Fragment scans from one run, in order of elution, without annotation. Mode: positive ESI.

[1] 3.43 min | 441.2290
strong (>30%): 441.2322
medium (5-30%): 98.0382 111.0489 116.0574 118.0938 127.0408 127.0823 129.0502 178.8841 184.1000 184.1396 234.0827 347.8179 366.8309

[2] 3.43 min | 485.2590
strong (>30%): 485.2580
medium (5-30%): 83.0107 85.0535 112.0493 115.0844 127.0394 132.0878 155.0731 161.1051 172.0370 172.1208 201.1614 243.1304 425.8141

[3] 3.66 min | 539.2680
strong (>30%): 407.2290
medium (5-30%): 123.0487 143.0867 155.0283 159.1058 170.0792 217.1150 217.1293 241.0941 345.2114 363.1984 371.1994 408.2309 408.3286

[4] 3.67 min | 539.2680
strong (>30%): 407.2283
medium (5-30%): 254.2598 301.1087 363.2003 408.2287 467.7664
weak (<5%): 217.1176 325.3025 334.1289

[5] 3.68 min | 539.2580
strong (>30%): 407.2194
medium (5-30%): 81.0724 136.0622 155.0972 278.2624 330.3168 363.1976 408.2271 425.3334 460.8202
weak (<5%): 93.0772 117.0710 147.1226 389.2167

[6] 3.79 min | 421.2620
strong (>30%): 421.2666
medium (5-30%): 88.0238 105.0721 149.0629 331.9974
weak (<5%): 91.0582 103.0603 117.0562 125.0067 210.0966 306.1648 322.8042 326.9065 365.8258

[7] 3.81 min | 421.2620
strong (>30%): 421.2639
medium (5-30%): 151.0711 237.2037 273.1679 347.8318
weak (<5%): 171.1163 204.0384 211.1555 215.1258 281.7882 282.1283 291.0037 368.8477

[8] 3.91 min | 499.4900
strong (>30%): 88.0783 242.2550 243.2618
medium (5-30%): 85.1060 89.0820 115.0563 174.0474 178.0854 202.0499 230.2496 258.0368 481.4333 482.4175
weak (<5%): 182.0434

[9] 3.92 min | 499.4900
strong (>30%): 88.0783 242.2525
medium (5-30%): 74.0622 88.1106 149.0025 204.0997 225.0792 242.0114 242.2687 243.2560 259.2746 329.8001 433.1173 484.4191

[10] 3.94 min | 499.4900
strong (>30%): 88.0777 242.2527
medium (5-30%): 95.0514 105.0802 128.0668 136.1180 159.1258 178.0764 198.2362 230.2595 231.2542 243.2536 422.7642 425.8018

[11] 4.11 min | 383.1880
strong (>30%): 178.0899
medium (5-30%): 53.8960 95.0874 116.0574 135.0585 159.1246 162.0767 179.0899 202.1673 230.2522 230.2642 245.7858 338.3891 350.3970

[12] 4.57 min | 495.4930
strong (>30%): 495.4971
medium (5-30%): 94.0673 212.2406 266.2542
weak (<5%): 77.0395 98.0996 129.0100 147.0463 169.1359 228.2480 255.1049 269.2769 288.9790 329.8323

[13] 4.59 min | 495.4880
strong (>30%): 495.4921
medium (5-30%): 116.0574 140.1100 178.0241 219.0174 240.2348 266.2503 267.2065
weak (<5%): 96.0865 122.0989 131.0848 251.0895 266.7777 346.3240

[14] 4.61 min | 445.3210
strong (>30%): 445.3185
medium (5-30%): 79.0548 105.0686 107.0871 111.0819 127.0585 142.0857 169.1143 199.1441 205.0985 213.1520 213.1698 348.8247 348.8442

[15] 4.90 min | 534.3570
strong (>30%): 137.0737 534.3632
medium (5-30%): 131.0912 214.8120 248.1083 308.1309 309.1387 374.7902 392.2796 392.2939 392.3045 456.8020 457.8120 474.8170

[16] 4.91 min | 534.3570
strong (>30%): 137.0674 308.1277 456.7891 474.8181 534.3599
medium (5-30%): 93.0702 220.1795 231.0780 281.1765 282.0705 290.1259 322.2975 448.1826 476.7868

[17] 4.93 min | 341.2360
strong (>30%): 130.0649
medium (5-30%): 88.0282 98.9206 103.0529 105.0755 131.0704 194.9091 218.8265 219.9307 240.2369 276.9151 280.9066 296.1707 341.2367

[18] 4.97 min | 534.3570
strong (>30%): 137.0725 534.3633
medium (5-30%): 168.9814 266.1252 283.1733 286.1007 290.1142 308.1138 309.1302 392.2760 420.2955 457.7847 474.8044
weak (<5%): 474.8272

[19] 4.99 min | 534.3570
strong (>30%): 137.0725 534.3608
medium (5-30%): 248.1060 252.9719 308.1172 392.2846 400.1723 420.2760 454.1426 456.8061 498.3384 516.3516
weak (<5%): 130.0386 324.1991

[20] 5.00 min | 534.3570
strong (>30%): 137.0716 534.3648
medium (5-30%): 95.0895 120.0434 194.0402 308.1308 392.2882 420.2881 476.7917
weak (<5%): 178.1646 243.3016 454.3112 456.7981 475.8341

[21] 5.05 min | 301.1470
strong (>30%): 91.0559
medium (5-30%): 92.0591 105.0393 123.0943 165.0740 166.0807 167.0769 179.0856 180.0942 191.0930 207.0646 229.1638 244.1706 249.0445

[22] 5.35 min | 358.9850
strong (>30%): 88.0244 116.0563
medium (5-30%): 117.0592 127.0581
weak (<5%): 118.0518

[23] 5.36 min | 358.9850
strong (>30%): 88.0247 116.0552
medium (5-30%): 117.0648 127.0575 145.0672

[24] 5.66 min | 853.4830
strong (>30%): 853.4810
weak (<5%): 199.0974 214.1235 215.0922 243.1250 271.1571 287.1523 331.1808 419.2337 507.2870 523.2772

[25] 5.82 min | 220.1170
strong (>30%): 115.0572 128.0659 143.0771
medium (5-30%): 92.0528 93.0589 116.0619 127.0606 129.0670 142.0675 144.0815 202.0822 204.0806 217.0936 218.1005

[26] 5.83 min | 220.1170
strong (>30%): 92.0523 115.0572 128.0657 143.0760
medium (5-30%): 65.0404 93.0604 116.0644 127.0572 129.0695 142.0697 202.0816 204.0858 217.0959 218.1024

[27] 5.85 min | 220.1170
strong (>30%): 115.0569 128.0651 143.0765
medium (5-30%): 65.0415 92.0517 116.0625 127.0558 144.0791 202.0876 203.0865 204.0901 217.0923 218.0950
weak (<5%): 129.0668

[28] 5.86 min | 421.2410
strong (>30%): 146.9850 221.0624 321.1491
medium (5-30%): 141.0911 147.9905 203.0498 221.1109 222.0522 421.2357
weak (<5%): 322.1498

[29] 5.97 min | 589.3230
strong (>30%): 589.3214
medium (5-30%): 142.0643 155.0708 171.0663 243.1218
weak (<5%): 98.0377 111.0435 112.0517 141.0574 156.0796 199.1016 200.1046 259.1206 421.1861

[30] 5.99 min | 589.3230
strong (>30%): 589.3229
medium (5-30%): 112.0516 142.0644 155.0734 171.0688
weak (<5%): 110.0387 111.0438 127.0413 199.1020 215.0967 243.1249 244.1250 259.1165 287.1512

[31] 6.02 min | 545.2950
strong (>30%): 545.2974
medium (5-30%): 68.0264 111.0431 127.0393 156.0795 199.0964 215.0958 349.1725 441.2253
weak (<5%): 98.0377 112.0504 233.1028 248.1196 291.1446

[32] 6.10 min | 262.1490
strong (>30%): 246.1174
medium (5-30%): 187.0995 203.1342 206.0904 232.1036 247.1241 248.1309 262.1487
weak (<5%): 146.1000 160.1128

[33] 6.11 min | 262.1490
strong (>30%): 246.1174 247.1220 262.1482
medium (5-30%): 146.1014 173.0856 186.0965 187.1018 202.1325 203.1402 204.1377 205.0751 232.0957 233.0997 248.1222

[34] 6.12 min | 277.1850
strong (>30%): 91.0509 132.9072 133.9191 149.9074 151.9211 151.9577 179.1089 201.0478 235.1744 236.1766
medium (5-30%): 131.0907 173.0634 180.9090 201.1342

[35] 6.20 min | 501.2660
strong (>30%): 501.2664
medium (5-30%): 142.0607 155.0739 292.1407 305.1376 397.2103
weak (<5%): 98.0319 111.0475 117.0754 149.1102 201.1091 263.1018 325.1500 355.8444

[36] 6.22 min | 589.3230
strong (>30%): 589.3186
medium (5-30%): 131.1522 155.0802 243.1380
weak (<5%): 83.0118 126.0729 155.0678 156.0840 171.0643 339.1768 403.2207 470.1201 486.2609 490.0262

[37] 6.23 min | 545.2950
strong (>30%): 545.2975
medium (5-30%): 111.0412 127.0377 187.9852
weak (<5%): 112.0330 142.0663 145.0861 155.0711 156.0796 171.0674 199.1049 281.3027 453.7546 467.7601

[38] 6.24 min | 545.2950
strong (>30%): 545.2931
medium (5-30%): 112.0230 171.0638 186.0877 199.1004
weak (<5%): 127.0377 127.0487 137.0709 142.0706 154.0130 203.1127 316.3250 425.1974 485.8011

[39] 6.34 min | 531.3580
strong (>30%): 531.3604
medium (5-30%): 155.0553 212.0164 416.4214
weak (<5%): 111.0762 175.0854 198.2142 307.1287 310.9656 331.1852 349.0414 456.8054 475.8088 488.1199

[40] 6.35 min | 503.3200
strong (>30%): 503.3240
medium (5-30%): 84.0921 177.0208 277.8618 288.0044 415.8249 425.8045 485.3013
weak (<5%): 136.0648 203.0543 229.0333 306.1349 381.1298 408.7954

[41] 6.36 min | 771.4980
strong (>30%): 771.4950
weak (<5%): 155.0732 271.1461 287.1534 331.1877 341.0269 419.2225 468.0364 514.2996 523.2719 523.9745 524.2782 685.3722 735.7019

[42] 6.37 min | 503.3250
strong (>30%): 161.9907 387.2247 425.7859
medium (5-30%): 208.0446 222.9779 283.0011 295.2127 379.2223 398.2126 408.7937 443.8271 485.2997

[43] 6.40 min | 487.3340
strong (>30%): 487.3356
medium (5-30%): 208.1277
weak (<5%): 105.0704 126.0947 147.0648 229.9047 284.8875 305.1762 345.1654 366.1121 366.1655 383.1606 401.1534 409.7936

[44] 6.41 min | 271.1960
strong (>30%): 81.0747 88.0789 91.0576
medium (5-30%): 69.0736 79.0614 83.0907 84.0886 93.0721 95.0881 97.0663 97.1096 105.0695 107.0861 121.1069

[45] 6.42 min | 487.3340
strong (>30%): 487.3286
medium (5-30%): 115.9098 222.9623 243.1275 399.1408
weak (<5%): 91.0567 133.9903 164.1096 167.9722 172.1207 187.0711 306.2476 307.8580 365.1565

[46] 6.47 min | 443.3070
strong (>30%): 443.3028
medium (5-30%): 88.0261 93.0759 95.0898 105.0755 116.0543 121.0803 185.1275 199.1535 212.1493 243.1226 347.8246 400.4588 434.1884

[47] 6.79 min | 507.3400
strong (>30%): 507.3387
medium (5-30%): 365.7678 421.2270
weak (<5%): 127.0392 129.0711 142.0591 164.9907 171.0653 200.0949 239.1280 262.1109 374.2914 381.1856 474.8307

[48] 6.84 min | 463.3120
strong (>30%): 463.3096
medium (5-30%): 91.0559 111.0413 131.0921 139.1326 145.1017 155.0831 156.0835 181.0973 184.1367 211.1484 377.1981 399.3130 448.2735

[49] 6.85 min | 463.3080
strong (>30%): 463.3122
medium (5-30%): 111.0463 145.1064 377.1974 449.0627
weak (<5%): 93.0726 95.0883 105.0721 107.0931 139.0824 193.1032 199.1010 211.1488 377.2244

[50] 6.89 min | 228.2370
strong (>30%): 228.2330
medium (5-30%): 93.0751 100.0794 101.0834 102.0959 116.1111 124.0907 130.1305 148.9033 148.9162 172.0888

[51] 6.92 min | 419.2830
strong (>30%): 91.0574 419.2848
medium (5-30%): 184.9526 293.1416 334.1756
weak (<5%): 121.0159 185.1037 202.9615 277.0237 333.1784 380.0729

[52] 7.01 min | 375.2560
strong (>30%): 375.2602
medium (5-30%): 171.0839 249.1154
weak (<5%): 93.0737 116.0585 127.0446 157.0655 164.9451 196.1329 197.0787 222.1103 289.1605 290.1423 348.3047

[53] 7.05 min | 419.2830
strong (>30%): 419.2852
medium (5-30%): 109.0428 185.1367 262.9878 316.9015 372.3304
weak (<5%): 107.0666 116.0565 155.0520 187.0832 235.0296 317.3235 333.1693 336.8803

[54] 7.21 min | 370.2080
strong (>30%): 149.0262
medium (5-30%): 121.0330 211.0630 212.0739 238.0555 240.0685

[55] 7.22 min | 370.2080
strong (>30%): 149.0257 240.0658
medium (5-30%): 121.0297 150.0267 211.0687 212.0761 224.0806 238.0566
weak (<5%): 133.0426

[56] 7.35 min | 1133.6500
strong (>30%): 1133.6517
weak (<5%): 287.1504 507.2905 611.3271 683.3829

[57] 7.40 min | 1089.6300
strong (>30%): 1089.6246
weak (<5%): 463.2527

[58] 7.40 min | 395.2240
strong (>30%): 71.0835 81.0673 107.0896 114.0980 133.0021 170.1621 175.0850 191.1036 270.1261

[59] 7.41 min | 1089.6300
strong (>30%): 1089.6249
weak (<5%): 463.2663 639.3608

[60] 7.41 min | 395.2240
strong (>30%): 395.2261
medium (5-30%): 125.0491 287.9218 310.2444
weak (<5%): 69.0729 77.0366 81.0698 91.0544 95.0906 105.0696 172.1200 226.8961 296.3494 379.7988

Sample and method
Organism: Bacillus velezensis and Gaeumannomyces graminis
Instrument: Xevo G2 Q-Tof
Preparation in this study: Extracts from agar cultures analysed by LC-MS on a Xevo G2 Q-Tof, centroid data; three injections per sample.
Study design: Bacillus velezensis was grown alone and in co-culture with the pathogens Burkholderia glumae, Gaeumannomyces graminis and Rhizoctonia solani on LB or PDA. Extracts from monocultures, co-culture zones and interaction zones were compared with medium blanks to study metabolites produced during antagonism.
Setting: co-culture zone, B. velezensis side
Treatment: co-culture with G. graminis
Dataset: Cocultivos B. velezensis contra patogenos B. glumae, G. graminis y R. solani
